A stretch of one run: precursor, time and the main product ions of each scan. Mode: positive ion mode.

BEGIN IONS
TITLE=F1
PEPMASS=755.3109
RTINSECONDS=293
755.302 999
753.433 123
580.354 102
517.292 99
431.262 95
401.211 95
398.138 92
365.143 112
336.155 123
287.115 89
243.178 99
233.143 95
195.114 201
181.107 112
173.094 167
160.990 89
141.074 167
139.055 92
132.085 89
131.085 123
117.067 160
107.086 143
END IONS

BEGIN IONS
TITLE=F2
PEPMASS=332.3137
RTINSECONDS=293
332.316 227
330.222 49
330.178 54
289.199 59
280.234 51
279.229 126
279.192 51
249.092 49
191.129 49
189.113 61
177.090 54
162.102 51
150.064 82
149.058 999
147.111 54
146.114 56
120.087 54
119.085 115
106.042 47
105.033 154
102.089 49
98.979 54
END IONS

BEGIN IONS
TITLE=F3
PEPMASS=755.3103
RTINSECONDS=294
755.309 999
753.352 68
614.293 93
455.210 73
417.185 90
395.179 103
371.109 75
365.134 200
337.107 78
266.136 65
216.093 65
203.105 65
196.118 100
195.121 133
168.087 83
142.074 68
140.043 78
137.064 65
133.102 65
117.069 115
115.073 65
105.067 140
END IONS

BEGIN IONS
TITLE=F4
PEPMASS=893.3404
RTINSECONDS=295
891.524 91
836.467 87
596.544 91
475.217 106
381.166 281
363.164 97
355.119 115
353.089 118
351.161 87
328.164 118
327.153 100
315.119 97
247.059 127
223.144 103
219.114 115
201.052 112
178.051 87
177.053 999
145.027 311
137.057 266
134.034 130
129.073 103
END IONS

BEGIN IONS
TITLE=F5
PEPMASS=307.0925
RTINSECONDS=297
307.093 999
292.259 107
291.197 274
289.209 94
289.177 241
273.176 124
264.155 110
263.080 87
243.173 94
235.086 97
223.063 94
221.196 87
215.060 90
201.110 230
187.108 97
150.129 87
143.107 84
141.024 84
137.094 90
135.077 84
123.081 110
99.041 100
END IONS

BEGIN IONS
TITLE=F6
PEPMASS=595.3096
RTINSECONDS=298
595.307 999
593.327 214
559.414 81
557.336 112
556.324 84
479.783 84
413.440 90
392.189 84
368.265 87
337.102 124
333.205 78
328.180 81
269.106 78
251.133 78
227.162 78
227.133 158
219.140 155
191.049 93
149.097 84
143.107 127
141.088 90
121.060 93
END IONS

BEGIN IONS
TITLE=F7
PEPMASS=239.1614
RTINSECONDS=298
239.161 999
237.136 75
195.174 54
195.101 62
194.161 67
183.103 57
181.123 57
179.996 62
178.155 51
177.157 72
177.121 62
172.075 62
167.100 108
164.100 54
164.076 59
163.074 806
133.103 64
127.110 72
126.046 64
107.086 54
106.037 70
105.031 407
END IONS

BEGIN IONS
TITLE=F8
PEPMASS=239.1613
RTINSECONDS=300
239.158 411
237.228 92
223.132 92
217.076 96
215.031 78
214.070 89
204.063 89
185.124 74
177.164 96
177.089 78
163.144 81
163.074 999
151.036 92
138.090 85
135.123 96
127.115 74
121.100 78
119.085 78
117.091 155
109.102 78
105.033 477
94.042 78
END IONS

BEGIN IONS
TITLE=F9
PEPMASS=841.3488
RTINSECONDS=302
841.346 999
824.469 81
676.731 81
661.281 96
578.363 81
562.786 90
541.240 150
482.226 108
461.240 84
421.193 102
383.244 99
377.158 108
280.167 99
279.178 102
225.123 93
221.130 99
203.105 90
191.142 81
161.096 87
129.070 114
107.086 78
105.069 99
END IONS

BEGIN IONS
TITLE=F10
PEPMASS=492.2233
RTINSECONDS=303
489.742 111
489.307 141
475.189 137
451.138 111
419.273 137
373.180 107
355.096 120
342.109 162
341.100 299
321.136 149
265.104 205
225.042 107
211.092 218
207.067 158
193.084 606
150.063 111
149.100 149
149.058 999
149.019 184
118.098 132
117.091 470
105.034 534
END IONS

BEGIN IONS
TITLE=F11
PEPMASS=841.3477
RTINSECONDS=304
841.347 999
681.379 64
597.335 90
542.245 66
532.083 68
517.242 72
497.279 72
481.215 64
421.191 77
339.195 70
326.163 70
320.112 68
279.173 96
255.178 59
238.163 70
222.124 66
217.100 68
183.110 103
172.080 61
143.083 81
128.060 96
99.043 110
END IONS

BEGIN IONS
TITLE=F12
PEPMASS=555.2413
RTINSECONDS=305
555.240 999
553.297 155
540.350 75
503.339 103
381.196 80
379.269 77
347.150 86
293.206 118
290.180 77
261.109 169
229.076 100
222.046 83
173.137 126
149.099 92
145.100 121
143.107 98
125.095 75
121.100 72
121.070 80
117.066 118
109.098 72
105.031 72
END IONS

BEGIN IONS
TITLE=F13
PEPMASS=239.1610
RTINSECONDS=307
239.159 841
237.182 98
229.044 84
219.167 77
211.055 77
187.003 81
182.128 84
179.088 81
165.019 74
164.074 287
163.074 999
161.096 91
159.119 70
143.109 95
139.073 70
135.116 84
123.046 116
112.988 74
111.046 74
109.093 70
106.034 116
105.032 512
END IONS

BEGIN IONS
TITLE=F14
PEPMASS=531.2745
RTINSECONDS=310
531.273 234
477.318 40
411.180 73
398.214 62
397.198 182
307.120 44
279.118 51
264.128 52
263.127 136
261.107 38
243.098 45
235.148 47
157.049 40
155.106 47
133.064 148
120.088 74
119.084 999
117.071 54
111.042 57
107.084 64
103.053 45
91.054 50
END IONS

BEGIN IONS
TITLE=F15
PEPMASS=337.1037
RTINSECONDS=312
337.104 999
335.217 372
331.654 29
331.162 27
315.713 29
301.216 27
259.177 27
239.118 30
201.112 23
181.110 26
179.077 27
163.150 35
163.073 26
151.117 29
149.056 23
143.088 25
138.104 31
127.037 27
121.106 26
108.091 23
106.979 26
91.053 25
END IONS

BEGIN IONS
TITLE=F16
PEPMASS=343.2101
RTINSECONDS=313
323.229 39
317.181 39
306.275 39
292.196 57
271.210 51
267.042 49
249.101 48
231.053 46
227.126 52
225.111 39
209.114 59
183.036 41
171.102 69
164.076 123
163.075 999
155.107 61
125.094 71
109.114 39
107.039 38
106.035 75
105.032 338
91.055 39
END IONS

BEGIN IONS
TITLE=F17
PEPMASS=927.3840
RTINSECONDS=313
927.382 999
924.014 248
923.006 585
790.999 82
756.830 90
688.296 161
677.982 92
627.285 145
567.248 92
522.110 79
453.945 79
329.193 84
307.175 108
247.926 90
247.148 95
245.073 79
199.112 100
187.112 84
169.101 87
155.090 79
149.096 108
117.068 92
END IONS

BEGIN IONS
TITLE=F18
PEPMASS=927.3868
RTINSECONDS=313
927.384 999
924.013 165
923.423 61
923.016 252
846.386 59
687.291 65
629.272 63
433.927 74
366.217 80
344.315 78
321.928 102
249.138 71
245.123 63
199.110 87
193.113 61
189.091 72
179.085 71
171.071 58
131.084 110
130.070 97
129.068 84
105.067 71
END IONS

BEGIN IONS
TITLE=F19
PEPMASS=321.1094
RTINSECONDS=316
321.108 999
319.180 64
295.225 39
263.167 40
247.028 40
232.072 48
229.123 37
227.057 42
218.123 56
217.132 42
207.095 33
204.106 39
188.076 39
178.893 44
178.081 40
157.084 40
139.031 46
135.079 40
125.092 42
123.081 40
105.065 48
96.050 42
END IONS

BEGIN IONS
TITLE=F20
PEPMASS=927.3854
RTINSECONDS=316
927.378 999
925.352 87
924.018 248
923.011 450
868.443 87
792.000 96
787.373 98
747.339 90
725.269 85
627.260 85
567.274 85
508.241 101
447.204 117
405.246 101
365.211 104
353.193 85
321.920 93
306.186 85
305.188 104
195.112 98
107.084 82
95.049 79
END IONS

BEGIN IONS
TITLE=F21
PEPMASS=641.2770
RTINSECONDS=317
641.278 999
639.329 61
605.328 45
585.419 53
525.258 51
339.246 49
337.098 64
329.171 45
227.127 69
227.093 45
199.144 94
184.084 43
157.096 53
146.102 49
143.085 83
133.097 59
130.071 54
129.069 81
128.061 70
125.094 45
121.100 64
119.084 43
END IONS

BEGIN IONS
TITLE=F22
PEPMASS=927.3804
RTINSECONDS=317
927.379 999
925.493 97
924.446 86
924.017 242
923.009 609
791.011 89
789.989 83
748.330 114
627.279 95
590.812 75
568.268 92
567.259 167
453.942 106
339.202 81
321.922 75
305.194 81
260.147 75
250.912 75
221.143 75
193.099 100
179.088 75
117.070 75
END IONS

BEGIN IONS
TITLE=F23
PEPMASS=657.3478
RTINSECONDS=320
640.336 236
639.335 391
637.329 163
622.323 217
621.324 449
470.248 186
469.247 593
451.231 232
415.232 306
399.218 151
398.226 147
397.221 531
347.181 256
338.106 166
245.134 159
227.127 999
161.094 151
133.097 221
125.094 306
109.098 178
105.071 166
99.007 159
END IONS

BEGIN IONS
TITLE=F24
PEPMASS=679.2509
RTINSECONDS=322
677.367 77
522.237 73
507.378 49
488.344 59
467.311 58
436.214 56
413.242 61
383.172 49
367.138 58
366.219 73
366.137 285
365.188 98
365.135 999
364.221 56
364.171 77
338.104 94
337.104 539
237.008 56
149.057 80
133.092 52
107.083 63
105.035 65
END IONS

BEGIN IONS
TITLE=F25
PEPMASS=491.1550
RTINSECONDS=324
476.107 51
475.105 128
389.091 21
371.078 49
345.063 23
336.093 28
335.098 102
334.096 999
267.054 38
249.040 25
197.010 23
149.058 134
105.033 131
END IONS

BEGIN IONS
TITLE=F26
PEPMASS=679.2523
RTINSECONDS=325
677.419 33
641.364 27
627.418 33
590.832 29
485.190 27
481.278 32
405.703 28
387.232 27
367.135 51
366.137 259
365.223 27
365.133 999
363.257 40
339.106 36
338.106 147
337.103 550
249.214 25
229.142 29
221.131 32
177.024 25
167.102 27
125.059 28
END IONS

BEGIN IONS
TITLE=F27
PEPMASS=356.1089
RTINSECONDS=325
356.106 270
339.259 54
335.186 49
334.168 52
320.240 49
313.108 52
290.140 52
265.219 61
263.203 52
261.219 56
255.152 56
215.025 59
197.019 80
185.114 66
167.110 56
163.073 59
149.058 999
123.117 47
105.032 221
105.002 47
95.084 52
95.047 56
END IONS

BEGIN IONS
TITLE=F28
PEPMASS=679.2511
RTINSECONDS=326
532.289 24
367.139 41
366.138 255
365.219 47
365.134 999
364.251 26
355.216 31
351.229 27
345.163 37
339.103 52
338.107 102
337.103 574
273.131 23
255.099 28
211.157 23
192.119 26
179.005 24
160.084 25
149.100 25
125.097 38
107.082 35
105.032 31
END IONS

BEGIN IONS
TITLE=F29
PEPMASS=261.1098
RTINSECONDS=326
261.108 999
259.280 178
253.131 63
230.011 50
229.069 48
213.180 50
203.178 68
197.184 53
190.909 53
189.111 85
185.154 68
175.150 55
171.100 63
166.091 50
153.086 50
143.106 98
125.093 75
117.091 73
111.083 70
99.079 63
95.086 53
93.069 55
END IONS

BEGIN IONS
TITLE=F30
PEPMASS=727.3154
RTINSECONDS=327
727.312 999
557.328 56
427.203 56
412.230 75
411.238 102
373.222 52
365.200 55
338.100 73
337.101 78
286.184 62
226.168 49
225.164 96
184.119 49
169.101 64
163.116 62
147.116 59
142.072 62
131.084 94
119.082 58
117.068 76
115.052 61
105.068 73
END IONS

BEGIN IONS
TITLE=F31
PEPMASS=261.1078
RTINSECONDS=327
261.108 999
259.281 502
259.119 50
258.280 94
227.156 121
226.189 52
225.182 144
223.099 52
191.068 62
189.112 114
180.175 52
179.098 52
172.106 52
171.106 112
151.105 52
143.109 48
139.069 64
135.079 130
127.108 48
125.096 84
121.100 48
105.067 62
END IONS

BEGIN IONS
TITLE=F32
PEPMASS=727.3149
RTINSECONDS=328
727.314 999
725.382 88
693.429 60
647.325 74
502.798 58
449.763 58
437.731 60
434.067 58
374.225 60
337.106 181
308.174 70
247.117 54
239.091 60
227.125 90
226.164 70
225.162 108
198.146 52
183.114 84
163.121 54
154.078 60
119.082 74
109.066 102
END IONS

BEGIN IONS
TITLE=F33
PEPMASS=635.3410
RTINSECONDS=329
635.334 541
633.354 155
632.358 108
632.288 84
486.452 94
477.196 87
458.380 91
445.275 84
433.254 81
395.152 98
378.205 87
365.134 310
338.103 161
337.232 202
337.103 999
320.217 118
319.221 168
295.228 84
291.187 118
241.154 94
167.103 87
107.051 81
END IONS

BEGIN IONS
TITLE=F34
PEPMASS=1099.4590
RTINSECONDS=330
1099.457 999
1097.448 67
1096.513 112
1095.503 135
979.401 106
920.396 112
919.407 185
859.376 114
800.365 125
799.363 98
740.331 135
739.331 110
679.306 142
619.290 98
478.263 81
477.257 69
411.224 73
357.215 73
297.173 75
295.160 69
259.147 79
193.096 69
END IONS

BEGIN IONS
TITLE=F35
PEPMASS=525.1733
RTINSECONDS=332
525.171 999
523.291 40
522.343 46
519.256 36
507.371 38
507.316 37
493.310 38
491.369 36
490.353 41
473.359 44
471.343 38
455.341 45
365.299 38
331.234 49
261.107 47
187.137 37
165.127 59
150.062 76
143.103 54
143.083 37
133.096 46
107.086 36
END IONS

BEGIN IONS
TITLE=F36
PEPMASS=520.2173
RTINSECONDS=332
517.316 133
499.331 122
485.315 122
443.201 91
351.256 91
338.129 133
337.126 175
316.859 94
293.101 500
277.182 91
275.196 91
227.087 94
193.084 346
185.075 91
184.072 740
163.076 381
157.104 91
149.058 999
124.999 161
109.098 147
105.033 367
104.106 94
END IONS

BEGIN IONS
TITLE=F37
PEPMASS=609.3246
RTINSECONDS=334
609.324 999
607.408 135
607.349 121
607.308 103
606.333 96
566.221 100
508.283 85
460.703 85
459.193 100
397.226 85
385.209 96
355.213 124
339.254 146
329.218 96
295.228 89
265.153 82
239.069 82
223.126 89
209.075 82
181.083 92
163.020 85
119.085 78
END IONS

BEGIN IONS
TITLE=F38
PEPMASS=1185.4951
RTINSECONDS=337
1185.489 999
1181.540 315
1126.471 144
1125.471 191
1066.454 188
1065.444 240
1006.432 231
1005.432 211
946.406 101
945.417 136
885.387 208
825.357 243
706.325 130
623.315 113
585.297 179
563.303 115
503.269 147
443.252 121
337.173 118
286.172 121
169.105 141
167.083 104
END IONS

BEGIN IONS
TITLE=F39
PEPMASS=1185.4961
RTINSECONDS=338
1185.493 999
1181.519 91
1126.460 113
1125.466 142
1066.449 86
1065.456 78
1006.436 120
1005.419 189
946.403 99
945.406 146
887.406 124
885.389 144
825.359 140
766.354 105
765.342 113
705.319 89
563.294 91
325.175 74
205.096 109
171.116 76
167.085 99
93.067 80
END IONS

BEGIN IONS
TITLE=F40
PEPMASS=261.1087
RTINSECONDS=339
261.107 999
244.141 48
243.113 55
227.159 58
226.153 50
222.070 48
199.082 70
173.044 55
149.132 63
139.106 48
126.097 50
123.115 103
114.949 48
97.062 48
END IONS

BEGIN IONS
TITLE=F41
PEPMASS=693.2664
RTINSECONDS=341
691.436 125
691.399 137
677.423 148
507.260 95
485.212 106
447.262 106
380.199 95
366.141 285
365.135 999
353.080 114
352.122 319
351.119 771
327.208 95
227.127 140
192.037 103
184.075 99
175.064 95
171.104 148
163.071 114
146.098 99
129.975 95
105.067 91
END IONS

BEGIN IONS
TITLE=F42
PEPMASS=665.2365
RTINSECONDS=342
663.430 60
663.381 60
651.378 49
537.776 49
455.269 45
444.772 58
365.137 141
353.128 63
352.124 317
351.119 999
338.163 43
338.109 182
337.102 595
329.211 43
327.079 45
325.168 45
249.108 41
228.143 49
205.121 41
163.108 43
123.075 43
95.045 45
END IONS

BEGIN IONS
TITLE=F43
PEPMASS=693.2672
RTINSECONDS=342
691.408 77
690.389 47
674.448 44
628.370 44
577.326 47
567.281 45
537.255 47
484.330 54
470.018 45
381.099 59
377.255 56
375.227 44
367.091 58
366.137 294
365.135 999
353.117 58
352.118 143
351.119 565
191.108 47
157.105 44
123.081 44
107.039 42
END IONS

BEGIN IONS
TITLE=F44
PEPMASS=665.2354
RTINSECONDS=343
663.414 79
663.319 83
662.341 64
492.774 52
457.291 62
430.074 52
390.723 52
366.130 104
365.131 172
353.132 66
352.121 212
351.119 999
339.120 71
338.106 129
337.103 615
323.186 56
321.163 50
315.186 52
227.120 50
225.076 50
133.099 52
121.039 64
END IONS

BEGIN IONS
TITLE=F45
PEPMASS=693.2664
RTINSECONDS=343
679.424 85
589.987 82
530.786 82
503.304 79
436.189 79
422.181 89
381.120 79
366.137 209
365.134 999
352.121 288
351.119 904
281.129 79
211.063 104
203.110 79
167.109 82
167.068 76
155.144 89
153.088 89
123.084 89
123.037 79
121.107 111
111.082 79
END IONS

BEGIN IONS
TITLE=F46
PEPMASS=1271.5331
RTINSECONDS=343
1271.528 999
1268.583 152
1267.582 190
1213.529 146
1212.512 169
1211.509 231
1152.480 143
1151.486 248
1093.452 88
1091.472 289
1032.456 166
1031.442 237
973.415 93
971.428 184
911.383 114
791.405 131
589.321 93
469.278 96
457.104 105
273.161 120
271.147 117
213.126 88
END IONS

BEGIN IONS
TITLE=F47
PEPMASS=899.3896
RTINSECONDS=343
899.389 999
896.430 52
895.423 92
849.329 63
818.380 46
518.299 49
479.241 54
463.768 45
338.205 43
337.206 103
329.706 45
295.198 51
277.192 112
237.155 52
221.133 95
213.134 43
208.119 49
203.964 45
197.133 48
137.099 52
117.071 61
109.060 46
END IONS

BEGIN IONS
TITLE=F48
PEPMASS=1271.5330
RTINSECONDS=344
1271.534 999
1268.570 127
1267.563 96
1213.523 83
1212.522 208
1211.517 179
1155.451 66
1153.487 62
1152.482 83
1151.483 139
1091.460 160
1031.441 150
972.416 83
911.403 69
851.369 91
537.080 60
529.286 71
409.254 102
247.154 79
221.129 75
219.114 75
169.102 73
END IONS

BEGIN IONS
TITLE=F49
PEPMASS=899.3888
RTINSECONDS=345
899.388 999
897.548 84
897.368 79
895.430 79
820.393 106
819.371 76
612.341 72
540.265 111
338.223 81
337.212 96
279.162 74
277.194 136
222.135 81
205.119 69
184.121 84
169.097 76
159.116 99
143.085 104
133.060 76
131.084 72
129.069 113
119.086 123
END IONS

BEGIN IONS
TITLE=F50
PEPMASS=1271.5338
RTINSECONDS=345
1271.529 999
1267.574 153
1213.492 108
1212.522 140
1211.507 264
1153.476 114
1151.480 354
1091.460 204
1032.452 111
1031.436 190
971.426 169
852.393 103
851.384 153
731.343 100
649.342 132
530.301 122
409.253 95
291.184 122
273.161 148
217.100 98
207.116 116
129.068 106
END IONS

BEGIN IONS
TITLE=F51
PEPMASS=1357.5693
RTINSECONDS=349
1357.569 999
1355.625 90
1354.621 119
1353.599 126
1299.551 95
1298.549 99
1297.550 245
1239.516 92
1238.529 200
1237.517 149
1178.517 83
1177.500 194
1118.483 130
1117.480 178
1057.468 72
676.348 106
496.292 72
495.287 99
377.225 63
321.185 92
145.097 81
105.074 72
END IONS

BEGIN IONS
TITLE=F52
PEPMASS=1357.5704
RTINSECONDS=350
1357.561 999
1354.657 91
1354.595 114
1353.620 143
1299.552 263
1299.490 88
1298.556 187
1297.547 315
1239.534 172
1238.524 280
1237.615 102
1237.528 403
1178.508 222
1177.501 164
1117.467 137
1059.451 114
1058.517 99
997.428 131
873.396 85
735.363 93
615.330 117
435.258 96
END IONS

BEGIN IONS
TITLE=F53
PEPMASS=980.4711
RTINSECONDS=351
980.467 999
904.418 200
903.408 483
685.306 226
625.304 219
613.384 187
603.310 180
565.279 200
543.280 316
483.274 309
363.242 206
304.214 206
222.137 271
221.133 277
207.112 213
206.099 226
195.117 219
193.097 239
184.076 219
179.077 232
155.083 342
153.066 284
END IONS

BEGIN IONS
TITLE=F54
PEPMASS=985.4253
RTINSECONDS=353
985.427 999
982.460 138
981.472 176
905.407 107
805.373 153
745.340 115
685.315 134
672.443 122
603.317 119
505.258 180
483.271 119
482.278 111
363.230 352
303.206 207
249.119 107
210.134 115
205.099 145
194.134 115
157.101 130
145.099 142
131.083 157
117.070 172
END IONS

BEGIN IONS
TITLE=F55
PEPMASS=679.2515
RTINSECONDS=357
677.436 41
530.237 26
529.816 27
402.230 27
367.138 88
366.138 249
365.241 27
365.193 40
365.134 999
339.107 57
338.105 301
337.103 898
335.220 27
278.160 36
255.133 33
245.126 37
227.130 34
167.099 40
145.097 31
133.102 25
126.057 26
107.070 26
END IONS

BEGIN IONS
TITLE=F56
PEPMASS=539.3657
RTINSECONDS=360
539.364 999
537.317 167
533.835 104
533.322 112
531.352 143
530.854 248
530.763 81
523.363 143
521.352 94
519.332 73
509.998 89
498.497 76
496.250 91
474.781 177
451.232 86
303.186 70
294.211 94
277.214 91
227.163 91
225.108 97
213.114 70
109.065 70
END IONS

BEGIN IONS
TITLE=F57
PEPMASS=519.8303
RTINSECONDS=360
519.827 999
517.863 158
517.351 355
517.310 100
517.156 119
511.312 100
509.348 269
508.838 180
505.276 94
501.333 92
407.195 83
321.177 92
277.211 94
245.142 94
243.144 125
235.157 78
233.192 97
184.072 119
147.087 78
133.089 78
117.070 75
104.105 100
END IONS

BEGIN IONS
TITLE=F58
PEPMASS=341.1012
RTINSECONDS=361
339.105 150
303.238 46
302.200 48
277.225 48
261.220 69
217.191 44
213.111 48
211.130 46
185.000 54
179.085 56
177.063 50
169.123 44
164.075 52
163.074 999
155.141 48
150.102 44
149.057 177
127.111 54
119.082 44
111.113 50
109.100 46
105.033 404
END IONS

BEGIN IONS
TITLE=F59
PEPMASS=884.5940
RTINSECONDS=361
884.594 999
867.565 108
847.712 74
833.554 80
673.405 77
643.819 83
614.286 77
444.219 77
438.771 77
329.247 71
267.163 71
221.105 74
199.093 89
167.109 120
165.095 71
154.096 71
151.151 71
149.093 117
145.109 99
133.083 71
97.103 71
93.074 74
END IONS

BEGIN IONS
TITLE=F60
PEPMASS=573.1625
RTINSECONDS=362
559.379 302
555.352 208
554.324 194
541.341 187
537.363 208
513.366 187
431.274 215
423.195 180
402.229 201
399.229 180
365.133 999
362.122 316
348.886 172
285.143 172
256.094 187
233.168 187
233.072 244
213.047 201
197.103 215
197.025 180
163.078 187
109.100 172
END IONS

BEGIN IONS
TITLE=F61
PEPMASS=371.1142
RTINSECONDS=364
371.114 516
369.116 50
368.144 35
358.056 33
353.263 46
317.011 36
310.092 38
309.090 103
295.038 31
293.029 55
281.022 36
254.006 38
239.999 42
235.002 36
212.984 41
204.965 43
181.017 36
165.019 35
164.078 113
163.074 864
106.035 48
105.033 999
END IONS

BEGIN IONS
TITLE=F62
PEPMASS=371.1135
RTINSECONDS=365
371.113 472
369.140 124
369.114 75
369.079 49
368.146 111
353.269 59
341.028 61
337.022 72
317.007 72
311.053 79
309.091 199
308.090 49
294.035 79
259.010 57
253.012 84
192.977 49
191.004 92
165.076 77
164.078 156
163.074 999
106.035 286
105.033 791
END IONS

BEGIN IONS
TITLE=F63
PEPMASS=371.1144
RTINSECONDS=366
371.113 496
369.121 99
368.144 110
353.271 112
310.095 82
309.091 87
293.035 44
283.257 77
253.016 71
233.222 43
229.141 41
194.993 39
191.010 43
164.079 49
163.989 41
163.074 708
137.102 39
135.045 48
131.077 41
112.115 38
107.039 44
105.033 999
END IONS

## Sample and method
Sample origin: Homo sapiens
MS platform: maXis
Sample: material: skin swab
Dataset: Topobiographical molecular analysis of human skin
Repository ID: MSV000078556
